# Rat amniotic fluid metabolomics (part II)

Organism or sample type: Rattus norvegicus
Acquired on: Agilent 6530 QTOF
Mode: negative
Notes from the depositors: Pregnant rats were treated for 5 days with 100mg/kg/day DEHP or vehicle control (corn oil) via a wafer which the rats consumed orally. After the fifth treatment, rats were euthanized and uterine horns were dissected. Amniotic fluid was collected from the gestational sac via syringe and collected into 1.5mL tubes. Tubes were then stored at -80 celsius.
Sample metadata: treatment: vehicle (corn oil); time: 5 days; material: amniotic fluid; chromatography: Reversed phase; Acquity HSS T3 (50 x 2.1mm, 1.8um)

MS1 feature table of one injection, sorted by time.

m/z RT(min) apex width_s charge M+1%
154.988 19.35 9.4e2 17 - -
146.933 19.36 1.4e3 29 - -
523.328 19.37 1.3e3 4 - -
378.918 19.40 1.7e3 305 - -
265.852 19.40 1.6e3 40 - -
280.625 19.40 1.3e3 6 - -
316.946 19.40 9.3e2 64 - -
239.083 19.40 9.1e2 7 - -
221.844 19.42 1.2e3 33 - -
203.886 19.43 9.7e2 23 - -
136.861 19.43 9.5e2 18 - -
556.326 19.44 4.9e3 4 1 33
230.955 19.44 9.9e2 3 - -
134.891 19.45 3.0e3 12 - -
238.930 19.48 1.1e3 5 - -
215.165 19.48 1.0e3 5 - -
265.854 19.49 1.3e3 9 - -
368.889 19.50 9.3e2 32 - -
207.933 19.51 1.2e3 18 - -
243.196 19.51 1.4e3 5 - -
542.333 19.54 9.6e2 5 - -
995.658 19.55 1.8e3 4 1 70
329.849 19.55 9.2e2 12 - -
136.892 19.56 1.4e3 30 - -
238.079 19.58 1.6e3 13 - -
360.217 19.59 1.3e3 5 - -
267.848 19.59 1.1e3 22 - -
134.888 19.61 2.6e3 5 - -
166.924 19.61 2.3e3 216 - -
217.865 19.61 1.2e3 76 - -
203.886 19.61 1.0e3 25 - -
229.877 19.61 9.3e2 6 - -
178.961 19.62 1.0e3 21 - -
235.855 19.62 9.6e2 4 - -
581.240 19.62 9.1e2 6 - -
207.935 19.63 9.8e2 7 - -
523.329 19.66 2.9e3 5 1 48
513.298 19.66 1.6e3 4 1 34
248.961 19.66 2.2e3 86 - -
225.066 19.67 1.5e3 28 - -
132.938 19.67 1.2e3 5 - -
207.930 19.67 9.7e2 10 - -
170.870 19.69 1.1e3 30 - -
257.820 19.73 1.2e3 21 - -
104.954 19.73 1.2e3 12 - -
229.178 19.74 1.2e3 4 - -
329.849 19.74 9.4e2 9 - -
136.893 19.76 1.2e3 10 - -
129.973 19.76 1.0e3 44 - -
271.833 19.76 9.9e2 7 - -
275.164 19.76 9.1e2 4 - -
498.928 19.76 1.6e3 14 - -
132.937 19.76 9.7e2 2 - -
281.864 19.77 1.1e3 13 - -
154.987 19.78 1.2e3 13 - -
165.895 19.78 1.0e3 38 - -
132.942 19.80 1.5e3 6 - -
265.853 19.80 1.3e3 12 - -
146.930 19.80 1.1e3 5 - -
229.180 19.82 1.1e3 13 - -
433.260 19.83 2.9e3 4 - -
407.140 19.83 1.1e3 4 - -
345.168 19.84 1.9e3 5 - -
279.870 19.86 9.7e2 4 - -
281.126 19.86 1.0e3 34 - -
134.886 19.87 3.1e3 14 - -
301.098 19.87 1.6e3 6 - -
542.333 19.88 2.0e3 7 - -
300.067 19.88 1.4e3 5 - -
290.039 19.88 1.0e3 5 - -
640.178 19.88 9.2e2 4 - -
604.204 19.89 2.5e3 3 1 47
611.288 19.89 2.5e3 5 1 43
624.258 19.89 2.0e3 5 1 55
651.483 19.89 1.3e3 4 1 51
642.179 19.89 1.0e3 5 - -
591.323 19.89 9.7e2 6 - -
110.976 19.90 2.7e3 275 - -
146.931 19.90 1.4e3 22 - -
614.234 19.90 1.3e3 6 1 58
134.893 19.91 3.0e3 9 - -
134.864 19.91 2.1e3 9 - -
440.888 19.91 1.5e3 91 - -
279.866 19.93 1.1e3 4 - -
294.884 19.93 9.1e2 10 - -
211.917 19.95 1.2e3 43 - -
136.892 19.96 1.6e3 44 - -
435.274 19.97 1.3e3 4 1 37
132.939 19.97 1.2e3 12 - -
129.973 19.97 9.7e2 15 - -
235.922 19.98 9.4e2 6 - -
154.987 19.99 1.1e3 5 - -
359.189 20.00 4.1e3 21 1 32
255.823 20.01 1.2e3 3 - -
221.843 20.02 1.2e3 38 - -
176.958 20.02 9.4e2 9 - -
134.887 20.06 2.9e3 9 - -
128.951 20.06 1.3e3 47 - -
132.943 20.07 1.3e3 3 - -
134.892 20.08 2.5e3 4 - -
443.169 20.08 1.3e3 5 - -
293.175 20.09 1.8e3 7 1 28
247.169 20.09 1.4e3 5 - -
265.851 20.09 1.3e3 18 - -
275.165 20.10 1.8e3 5 1 25
215.868 20.10 1.4e3 6 - -
203.885 20.10 1.2e3 19 - -
235.923 20.10 1.0e3 43 - -
261.149 20.11 1.4e3 4 - -
329.850 20.11 1.0e3 70 - -
279.866 20.12 1.3e3 17 - -
267.851 20.13 9.4e2 16 - -
304.914 20.14 3.0e3 535 - -
601.322 20.16 4.3e3 4 1 32
255.822 20.16 1.2e3 43 - -
132.942 20.16 1.4e3 3 - -
225.065 20.17 1.4e3 15 - -
437.290 20.18 1.5e3 5 1 29
566.278 20.18 1.3e3 9 - -
152.978 20.18 1.1e3 16 - -
238.931 20.21 1.1e3 43 - -
128.953 20.21 1.1e3 7 - -
178.963 20.21 9.3e2 15 - -
508.874 20.21 9.2e2 42 - -
134.888 20.24 2.9e3 13 - -
238.078 20.24 1.9e3 81 - -
382.207 20.25 2.5e3 5 1 28
269.839 20.25 1.2e3 38 - -
265.855 20.25 1.1e3 3 - -
280.622 20.26 2.1e3 82 - -
281.864 20.26 1.4e3 13 - -
154.990 20.26 1.1e3 5 - -
219.847 20.26 1.3e3 19 - -
265.851 20.27 1.1e3 5 - -
288.620 20.28 1.2e3 31 - -
207.930 20.28 1.1e3 24 - -
280.624 20.31 1.4e3 4 - -
265.855 20.33 1.0e3 5 - -
146.935 20.36 1.5e3 9 - -
448.305 20.36 1.1e3 5 - -
154.973 20.36 9.9e2 4 - -
267.849 20.36 9.6e2 6 - -
92.928 20.38 1.0e3 8 - -
225.068 20.38 9.6e2 4 - -
585.329 20.40 2.4e3 5 - -
165.896 20.40 1.0e3 15 - -
397.222 20.41 1.3e3 7 - -
265.852 20.41 1.2e3 4 - -
279.867 20.42 1.4e3 20 - -
528.179 20.42 9.2e2 4 - -
154.985 20.43 1.1e3 5 - -
281.861 20.44 1.2e3 7 - -
407.281 20.45 2.3e3 4 1 18
361.203 20.50 1.3e3 15 - -
269.841 20.50 1.1e3 14 - -
267.848 20.50 9.8e2 5 - -
281.127 20.50 9.4e2 8 - -
233.862 20.51 1.9e3 36 - -
136.861 20.51 9.4e2 9 - -
243.196 20.52 1.6e3 18 - -
146.931 20.52 1.4e3 7 - -
219.848 20.53 1.5e3 40 - -
329.853 20.54 9.4e2 6 - -
294.885 20.55 9.9e2 71 - -
288.618 20.57 1.0e3 15 - -
294.620 20.60 9.1e2 18 - -
136.890 20.61 1.4e3 6 - -
267.848 20.61 9.7e2 24 - -
203.886 20.62 1.1e3 24 - -
288.622 20.62 1.0e3 12 - -
152.979 20.62 9.2e2 52 - -
269.838 20.63 1.1e3 12 - -
221.843 20.63 1.0e3 7 - -
104.954 20.65 1.4e3 88 - -
238.930 20.65 1.1e3 22 - -
154.993 20.67 1.3e3 8 - -
132.940 20.70 1.4e3 17 - -
219.845 20.72 1.2e3 4 - -
271.835 20.74 9.8e2 75 - -
315.254 20.75 2.3e3 4 1 30
134.889 20.77 3.4e3 32 - -
280.622 20.78 1.9e3 24 - -
269.840 20.81 1.3e3 23 - -
203.885 20.83 1.1e3 15 - -
134.864 20.84 1.7e3 5 - -
238.079 20.84 1.2e3 5 - -
119.944 20.84 9.4e2 7 - -
255.823 20.85 1.3e3 51 - -
166.925 20.86 1.8e3 6 - -
300.902 20.86 1.5e3 38 - -
281.865 20.87 9.3e2 5 - -
132.943 20.89 1.7e3 10 - -
399.253 20.89 1.5e3 3 1 32
265.854 20.89 1.2e3 29 - -
281.863 20.89 1.0e3 23 - -
234.914 20.94 9.4e2 7 - -
184.913 20.94 9.3e2 13 - -
248.960 20.95 1.9e3 33 - -
146.933 20.95 1.6e3 16 - -
225.064 20.95 1.2e3 4 - -
